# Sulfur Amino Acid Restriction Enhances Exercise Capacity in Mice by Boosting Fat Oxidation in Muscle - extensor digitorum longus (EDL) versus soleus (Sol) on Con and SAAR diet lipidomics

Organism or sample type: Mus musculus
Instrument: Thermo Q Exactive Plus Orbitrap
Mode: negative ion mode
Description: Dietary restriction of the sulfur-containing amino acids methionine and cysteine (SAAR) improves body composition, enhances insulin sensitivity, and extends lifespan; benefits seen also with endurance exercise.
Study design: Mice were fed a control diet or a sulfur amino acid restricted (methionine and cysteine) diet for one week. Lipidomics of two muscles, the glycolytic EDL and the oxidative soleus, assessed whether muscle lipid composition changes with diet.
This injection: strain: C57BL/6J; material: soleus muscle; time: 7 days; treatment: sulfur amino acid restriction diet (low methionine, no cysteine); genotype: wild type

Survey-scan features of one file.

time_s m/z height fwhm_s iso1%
944 277.145 1.6e5 8 -
944 299.259 1.6e5 12 -
944 271.192 1.6e5 7 -
944 211.098 1.4e5 10 -
945 473.400 1.0e6 7 35
945 641.548 8.8e5 15 44
945 629.549 7.4e5 6 54
945 614.529 7.4e5 17 37
945 602.530 6.8e5 12 -
945 744.591 4.6e5 15 -
945 698.606 2.4e5 21 -
945 604.526 1.9e5 7 -
945 271.155 1.6e5 7 -
945 663.522 1.5e5 13 -
945 819.744 1.4e5 21 -
946 728.596 4.7e5 8 -
946 725.559 4.7e5 19 -
946 627.576 4.3e5 10 -
946 758.571 4.2e5 15 -
946 790.632 4.0e5 26 51
946 664.966 2.9e5 22 -
946 754.547 2.6e5 24 -
946 670.600 2.0e5 11 -
946 646.557 1.8e5 6 -
946 673.576 1.7e5 7 -
946 701.579 1.7e5 8 -
946 808.704 1.6e5 14 -
946 727.530 1.6e5 10 -
946 731.612 1.5e5 8 -
948 843.593 9.6e5 35 -
948 797.649 8.4e5 12 -
948 725.620 7.5e5 14 -
948 813.598 4.0e5 10 -
948 797.597 2.3e5 26 -
948 223.028 2.1e5 10 -
948 831.557 1.5e5 10 -
949 940.670 4.6e5 13 49
949 929.648 3.0e5 14 82
949 803.750 2.0e5 31 -
949 815.562 1.9e5 15 -
951 741.321 7.3e5 14 34
951 645.620 2.8e5 10 42
951 553.447 2.6e5 8 -
951 676.589 2.1e5 10 -
951 857.594 1.7e5 28 -
951 676.986 1.2e5 14 -
952 723.537 8.4e5 10 51
952 745.708 4.9e5 11 45
952 675.478 4.3e5 11 53
952 743.529 3.1e5 8 37
952 597.583 2.8e5 42 42
952 677.547 2.4e5 7 -
953 860.639 5.5e5 14 -
953 824.664 4.2e5 13 49
953 563.552 4.0e5 8 34
953 887.655 3.1e5 15 53
953 714.302 2.6e5 15 -
953 505.499 2.1e5 10 -
953 578.553 1.7e5 8 -
953 580.396 1.5e5 17 -
953 713.621 1.5e5 13 -
953 726.565 1.3e5 10 -
955 810.563 1.2e6 10 47
955 825.603 8.9e5 10 65
955 609.559 2.5e5 10 46
956 698.504 8.7e5 11 -
956 694.532 4.3e5 10 -
956 769.623 3.4e5 10 46
956 671.484 2.8e5 10 -
956 637.505 1.8e5 10 -
958 956.659 3.5e5 10 55
958 850.610 2.5e5 11 70
958 719.691 2.2e5 13 55
958 786.519 2.1e5 11 -
958 951.715 1.8e5 11 -
958 809.614 1.8e5 11 81
958 673.651 1.8e5 14 -
958 813.540 1.4e5 8 -
959 538.520 3.2e5 8 45
959 975.716 2.0e5 36 55
959 966.686 1.4e5 14 -
960 746.571 1.1e6 8 47
960 848.695 7.7e5 11 33
960 761.594 5.6e5 14 -
960 537.489 5.3e5 36 38
960 701.493 5.2e5 8 55
960 769.544 2.9e5 10 55
960 738.662 2.8e5 10 -
960 862.595 2.4e5 39 -
960 647.635 2.2e5 17 48
960 877.627 1.5e5 8 55
960 711.521 1.4e5 7 -
960 906.661 1.3e5 10 -
960 763.715 1.3e5 8 -
960 853.644 1.3e5 18 -
962 818.628 1.2e6 8 49
962 924.673 3.0e5 13 61
962 782.650 2.7e5 10 42
962 775.755 2.2e5 11 65
962 648.558 2.1e5 8 -
962 897.707 2.0e5 10 67
962 772.524 1.5e5 14 -
962 932.675 1.4e5 7 -
962 882.662 1.3e5 18 -
963 702.604 5.0e5 11 55
963 891.718 3.7e5 10 65
963 875.711 3.5e5 10 -
963 639.521 2.8e5 14 44
963 748.522 1.4e5 8 -
965 752.579 1.1e6 38 33
965 884.579 6.9e5 10 60
965 900.669 4.5e5 22 -
965 800.661 4.0e5 10 55
965 705.579 1.6e5 8 -
965 745.544 1.5e5 7 -
965 664.590 1.3e5 13 -
965 662.654 1.2e5 11 -
966 724.518 8.3e5 10 -
966 680.512 6.1e5 10 55
966 950.692 4.0e5 13 -
966 808.666 3.9e5 10 53
966 720.548 3.8e5 8 -
966 663.521 3.5e5 10 48
966 697.501 3.3e5 11 -
966 723.521 2.5e5 8 -
966 676.973 1.8e5 8 -
967 710.643 5.9e5 11 51
967 785.645 4.0e5 11 66
967 683.624 2.5e5 11 -
967 917.649 2.2e5 13 -
967 854.591 2.1e5 11 -
967 709.565 1.3e5 22 -
969 828.593 1.2e6 13 63
969 862.665 8.5e5 13 72
969 689.682 3.1e5 10 46
969 833.760 1.8e5 17 55
969 509.457 1.6e5 14 -
969 535.508 1.6e5 25 -
969 807.633 1.5e5 14 -
969 563.505 1.3e5 10 -
969 649.589 1.3e5 27 -
970 661.440 1.2e6 10 48
970 969.610 8.9e5 10 69
970 812.661 8.0e5 11 49
970 220.147 4.8e5 14 -
970 997.856 4.5e5 13 56
970 787.611 4.0e5 11 49
970 915.599 2.3e5 10 64
970 477.393 1.8e5 8 -
972 885.708 7.8e5 13 -
972 479.483 5.7e5 52 40
972 850.638 4.5e5 10 -
972 610.579 3.4e5 8 -
972 573.489 2.4e5 7 -
972 879.657 2.3e5 15 53
972 690.606 2.3e5 10 -
972 955.689 2.1e5 8 -
972 615.443 2.0e5 8 44
973 805.765 2.4e5 15 49
973 742.576 1.9e5 13 -
973 886.592 1.9e5 18 57
973 703.511 1.4e5 6 -
973 421.405 1.3e5 11 -
974 798.602 4.2e5 15 54
974 665.537 4.2e5 14 45
974 501.432 3.9e5 8 27
974 637.592 2.4e5 13 -
974 901.673 2.3e5 24 -
974 773.739 1.6e5 34 -
974 713.537 1.5e5 10 -
974 714.626 1.5e5 17 -
974 670.533 1.3e5 7 -
974 818.592 1.3e5 102 -
974 647.484 1.3e5 7 -
976 703.592 1.1e6 13 45
976 628.546 9.2e5 8 49
976 827.598 5.7e5 13 -
976 671.528 4.9e5 11 50
976 592.568 4.1e5 8 38
976 844.688 4.1e5 10 -
976 674.504 3.9e5 15 -
976 752.552 1.8e5 6 -
976 820.646 1.6e5 10 74
977 926.685 2.4e5 11 61
977 701.323 2.3e5 10 51
977 653.470 2.2e5 6 -
977 641.302 1.3e5 7 -
979 806.604 7.5e5 13 37
979 257.819 4.8e5 13 -
979 603.477 4.4e5 11 35
979 977.730 3.6e5 75 -
979 713.622 2.0e5 13 -
979 624.558 1.7e5 6 -
979 791.749 1.6e5 22 57
979 749.594 1.6e5 10 64
979 221.843 1.5e5 8 -
979 689.538 1.3e5 7 -
980 255.822 4.3e5 14 -
980 834.657 3.3e5 10 -
980 219.845 2.2e5 13 -
